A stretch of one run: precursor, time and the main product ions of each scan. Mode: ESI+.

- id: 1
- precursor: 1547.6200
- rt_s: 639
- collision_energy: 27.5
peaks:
m=184.074;h=100
m=185.077;h=7

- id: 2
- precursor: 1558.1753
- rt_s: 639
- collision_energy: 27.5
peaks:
m=184.074;h=100
m=146.982;h=6

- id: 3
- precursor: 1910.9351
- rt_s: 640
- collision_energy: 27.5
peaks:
m=184.074;h=100
m=782.571;h=32
m=599.502;h=22
m=723.497;h=21
m=146.982;h=12
m=760.590;h=9
m=577.522;h=8
m=600.510;h=4

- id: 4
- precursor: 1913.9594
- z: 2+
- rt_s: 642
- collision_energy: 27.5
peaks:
m=760.588;h=100
m=761.592;h=38
m=786.604;h=24
m=782.569;h=22
m=783.577;h=17
m=1520.144;h=15
m=1546.167;h=13
m=1521.182;h=11
m=784.579;h=11
m=723.499;h=10
m=599.509;h=8
m=600.506;h=7
m=774.612;h=6
m=724.500;h=6

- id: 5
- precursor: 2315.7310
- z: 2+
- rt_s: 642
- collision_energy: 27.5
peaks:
m=782.569;h=100
m=723.496;h=52
m=599.503;h=51
m=783.573;h=27
m=808.586;h=20
m=577.522;h=14
m=724.501;h=13
m=749.511;h=11
m=625.519;h=10
m=600.504;h=10
m=1542.141;h=8
m=1543.146;h=6
m=1568.170;h=6
m=760.586;h=5

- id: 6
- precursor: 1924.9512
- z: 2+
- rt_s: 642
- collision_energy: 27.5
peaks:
m=782.570;h=100
m=723.496;h=50
m=599.503;h=48
m=783.571;h=43
m=760.587;h=35
m=600.506;h=24
m=724.499;h=24
m=808.585;h=21
m=784.574;h=13
m=577.521;h=12
m=625.515;h=10
m=749.515;h=9
m=761.598;h=8
m=786.605;h=7

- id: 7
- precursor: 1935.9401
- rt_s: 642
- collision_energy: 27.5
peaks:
m=599.503;h=100
m=146.982;h=77
m=782.568;h=76
m=723.495;h=67
m=577.520;h=31
m=600.507;h=28
m=184.074;h=28
m=625.521;h=24
m=724.497;h=22
m=783.570;h=22
m=808.586;h=18
m=198.089;h=15
m=749.507;h=15
m=578.524;h=11

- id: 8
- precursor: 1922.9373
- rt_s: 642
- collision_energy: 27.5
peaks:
m=599.503;h=100
m=782.571;h=99
m=723.495;h=69
m=146.982;h=60
m=577.521;h=44
m=783.574;h=36
m=600.507;h=31
m=184.074;h=21
m=724.497;h=19
m=198.090;h=15
m=578.526;h=12
m=1622.133;h=5
m=703.701;h=5
m=467.255;h=4

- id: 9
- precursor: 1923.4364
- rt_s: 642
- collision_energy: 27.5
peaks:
m=599.503;h=100
m=782.569;h=84
m=723.495;h=77
m=146.982;h=68
m=783.572;h=45
m=600.506;h=41
m=577.520;h=39
m=184.074;h=37
m=724.500;h=37
m=198.089;h=15
m=578.523;h=13
m=784.576;h=6
m=563.980;h=6
m=1195.928;h=5

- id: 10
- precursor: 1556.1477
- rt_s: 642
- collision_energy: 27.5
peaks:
m=184.074;h=100
m=599.503;h=59
m=146.982;h=55
m=723.495;h=37
m=782.570;h=30
m=577.522;h=23
m=600.507;h=20
m=625.519;h=16
m=783.570;h=16
m=749.512;h=13
m=724.502;h=13
m=578.527;h=9
m=809.581;h=8
m=808.589;h=8

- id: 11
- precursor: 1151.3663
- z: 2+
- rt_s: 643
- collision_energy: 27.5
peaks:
m=184.074;h=100
m=782.575;h=32
m=1620.106;h=21
m=723.500;h=20
m=863.639;h=19
m=1392.164;h=18
m=456.322;h=15
m=270.003;h=12

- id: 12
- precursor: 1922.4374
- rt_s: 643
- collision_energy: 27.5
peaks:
m=599.501;h=100
m=782.566;h=90
m=723.495;h=63
m=146.982;h=53
m=184.074;h=43
m=577.526;h=26
m=600.508;h=17
m=1503.891;h=15
m=1366.520;h=13
m=198.089;h=12
m=720.284;h=11
m=745.792;h=11
m=818.600;h=11
m=623.124;h=10

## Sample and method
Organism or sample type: Mus musculus
Acquired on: Thermo Q Exactive Orbitrap
Study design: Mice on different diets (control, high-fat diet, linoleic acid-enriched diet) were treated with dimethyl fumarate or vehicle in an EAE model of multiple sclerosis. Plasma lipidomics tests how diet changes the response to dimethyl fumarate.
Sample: treatment: dimethyl fumarate; material: blood plasma; medium: linoleic acid-enriched diet; diet: LA; chromatography: Reversed phase; Thermo Acclaim C30 (150 x 2.1mm,3um)
Project: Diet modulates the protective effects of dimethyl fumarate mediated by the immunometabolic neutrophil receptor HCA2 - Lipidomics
